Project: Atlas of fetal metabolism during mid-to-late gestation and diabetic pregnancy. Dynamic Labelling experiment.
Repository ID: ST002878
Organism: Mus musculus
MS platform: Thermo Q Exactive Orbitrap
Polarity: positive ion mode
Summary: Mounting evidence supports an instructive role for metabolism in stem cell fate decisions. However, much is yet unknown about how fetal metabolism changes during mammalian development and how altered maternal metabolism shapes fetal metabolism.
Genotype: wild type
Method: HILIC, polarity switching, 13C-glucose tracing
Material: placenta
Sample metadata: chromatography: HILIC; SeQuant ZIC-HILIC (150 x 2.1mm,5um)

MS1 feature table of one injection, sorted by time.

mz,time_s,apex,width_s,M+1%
207.0048,517,9.1e3,17,-
256.0744,517,7.7e3,23,-
372.9506,517,7.5e3,20,-
158.9218,517,6.5e3,20,-
198.9433,517,5.3e3,23,-
178.9924,521,4.4e4,23,-
304.9999,521,2.4e4,23,-
204.1339,521,2.2e4,23,-
200.9742,521,1.3e4,20,-
298.9506,521,9.9e3,16,-
437.1320,521,9.4e3,17,-
320.9322,521,8.4e3,16,-
136.0756,521,6.6e3,81,-
130.1226,521,4.6e3,23,-
370.2325,521,4.5e3,30,-
232.1400,524,6.7e4,17,-
631.1475,524,5.6e4,16,22
290.1450,524,2.5e4,16,-
653.1290,524,2.1e4,16,-
237.0151,524,1.9e4,16,-
528.0786,524,1.6e4,17,-
675.1110,524,1.2e4,13,-
180.9037,524,8.4e3,77,-
880.6052,524,7.3e3,30,-
187.1074,524,7.0e3,150,-
80.0250,524,3.8e3,34,-
219.0048,527,6.2e4,20,15
383.1148,527,4.6e4,13,-
261.1204,527,3.4e4,34,-
405.1985,527,2.8e4,172,25
313.0286,527,2.6e4,20,-
144.9928,527,2.3e4,40,-
323.0106,527,1.8e4,13,-
219.0262,527,1.5e4,13,-
216.0659,527,1.4e4,44,-
220.9246,527,1.4e4,81,-
274.9745,527,1.3e4,16,-
647.1153,527,1.1e4,23,-
163.0598,527,8.4e3,30,-
140.9945,527,7.9e3,13,-
139.0388,527,7.0e3,16,-
114.1278,527,5.9e3,168,-
158.1649,527,5.5e3,34,-
94.0655,527,4.7e3,37,-
181.0080,531,2.9e4,23,-
273.0361,531,2.7e4,20,-
262.1501,531,2.5e4,13,-
265.0076,531,2.2e4,20,-
252.9922,531,2.0e4,23,-
286.9894,531,1.6e4,20,-
260.0523,531,1.3e4,20,-
116.1435,531,1.2e4,20,-
708.2530,531,9.5e3,37,-
335.0103,531,9.1e3,13,-
880.4627,531,6.8e3,30,-
162.9975,531,6.2e3,20,-
335.1568,531,4.6e3,31,-
242.1576,531,4.4e3,44,-
191.1638,531,4.2e3,37,-
137.0650,531,4.0e3,27,-
522.2014,534,9.2e4,23,21
325.1120,534,6.9e4,27,16
97.0286,534,4.0e4,10,-
487.1641,534,2.7e4,23,20
738.2438,534,1.8e4,27,32
303.0466,534,1.3e4,23,-
85.0289,534,1.2e4,27,-
113.1092,534,1.1e4,148,-
505.1747,534,9.6e3,20,-
880.3208,534,9.2e3,44,-
144.9819,537,4.7e4,219,-
730.2356,537,4.2e4,30,33
198.0273,537,3.7e4,17,-
292.9815,537,2.3e4,17,-
730.9829,537,1.6e4,17,-
730.0609,537,1.0e4,13,-
285.1202,537,9.7e3,50,-
543.1300,537,9.0e3,23,-
880.1768,537,9.0e3,37,-
752.0421,537,8.3e3,17,-
112.0754,537,8.2e3,71,-
708.0783,537,7.2e3,17,-
150.1123,537,5.7e3,81,-
103.0617,537,4.8e3,13,-
185.1533,537,4.4e3,61,-
194.1367,537,3.5e3,27,-
199.0323,541,7.5e4,17,-
567.0607,541,5.0e4,17,14
633.0065,541,4.4e4,20,19
102.1280,541,2.9e4,27,-
274.9707,541,2.9e4,17,-
823.4262,541,2.3e4,14,105
307.0320,541,2.1e4,13,-
706.6533,541,1.4e4,27,-
752.9645,541,1.2e4,17,-
227.0654,541,1.0e4,13,-
404.0938,541,1.0e4,13,-
618.5727,541,9.1e3,27,-
319.1605,541,7.8e3,23,-
201.0982,541,7.4e3,13,-
626.9980,541,6.4e3,13,-
605.0160,541,6.2e3,13,-
225.1230,541,5.1e3,74,-
617.9466,544,9.4e4,20,-
618.1971,544,7.0e4,20,-
706.2243,544,6.5e4,20,-
617.8214,544,6.5e4,24,62
134.0447,544,6.1e4,20,-
706.0808,544,6.0e4,24,-
705.9380,544,4.6e4,20,-
706.3675,544,3.3e4,24,-
618.4480,544,2.9e4,17,-
617.6958,544,2.8e4,27,-
823.5923,544,2.8e4,20,98
988.1123,544,2.6e4,20,-
988.3123,544,2.3e4,24,-
987.9111,544,2.2e4,17,-
471.0579,544,2.2e4,14,-
706.5107,544,2.2e4,24,-
705.7952,544,2.0e4,20,-
988.5123,544,1.8e4,17,-
177.0504,544,1.6e4,17,-
464.2338,544,1.5e4,14,-
654.9885,544,1.3e4,17,-
988.7124,544,1.3e4,10,-
822.1093,544,7.1e3,13,-
987.7111,544,7.0e3,24,-
445.1635,547,4.5e4,21,-
538.0818,547,1.8e4,14,-
289.1611,547,1.5e4,14,-
96.0892,547,6.0e3,266,-
152.0565,551,5.6e4,21,-
186.9117,551,4.9e4,57,-
386.0461,551,4.0e4,17,-
209.0684,551,2.0e4,38,-
408.0279,551,1.5e4,14,-
265.0556,551,1.2e4,31,-
112.1090,551,1.2e4,17,-
306.8699,551,7.9e3,44,-
204.9224,551,7.6e3,24,-
247.9641,551,6.5e3,30,-
160.9668,551,5.3e3,31,-
202.8855,551,3.9e3,17,-
127.0390,554,9.1e4,17,-
225.0153,554,7.2e4,17,-
98.9845,554,5.9e4,17,-
305.0001,554,5.6e4,14,-
243.0735,554,4.1e4,31,-
207.0051,554,3.9e4,17,-
109.0286,554,2.0e4,17,-
278.0630,554,1.5e4,14,-
326.9820,554,1.5e4,14,-
122.0812,554,1.4e4,865,-
318.1764,558,3.5e4,14,-
145.0969,558,1.4e4,34,-
140.0106,558,8.6e3,14,-
143.1177,558,7.4e3,41,-
354.2095,558,4.8e3,37,-
193.0019,558,3.8e3,38,-
573.9478,561,5.5e4,17,-
309.1649,561,5.2e4,14,-
315.0791,561,4.3e4,17,-
262.0501,561,3.8e4,17,-
595.9296,561,2.6e4,20,-
299.0844,561,2.2e4,14,-
126.0913,561,2.0e4,74,-
693.9064,561,1.0e4,17,-
741.0713,561,9.8e3,17,-
215.1023,561,9.7e3,50,-
567.9395,561,8.0e3,14,-
181.1220,561,6.0e3,74,-
156.1381,561,5.4e3,210,-
715.8875,561,4.8e3,17,-
113.0962,561,4.8e3,31,-
209.0597,561,4.6e3,60,-
168.0653,561,4.5e3,31,-
129.0909,561,4.4e3,30,-
148.0603,565,7.2e4,17,-
290.1453,565,5.6e4,14,-
337.1710,565,4.0e4,17,-
262.1390,565,3.6e4,14,-
671.9245,565,2.0e4,17,-
448.9720,565,1.9e4,17,-
176.0373,565,1.9e4,13,-
228.1953,565,1.7e4,656,-
290.0975,565,1.6e4,13,-
97.0289,565,1.2e4,13,-
589.9507,565,9.7e3,14,-
617.9112,565,9.2e3,20,-
212.1272,565,8.9e3,137,-
470.9545,565,8.6e3,14,-
234.1847,565,7.2e3,289,-
333.0855,565,7.2e3,60,-
342.1389,565,6.7e3,17,-
231.1338,565,5.5e3,17,-
111.0919,565,4.7e3,27,-
87.0558,565,4.1e3,24,-
684.2539,568,6.8e4,27,28
192.0499,568,4.6e4,17,-
325.1121,568,2.2e4,27,-
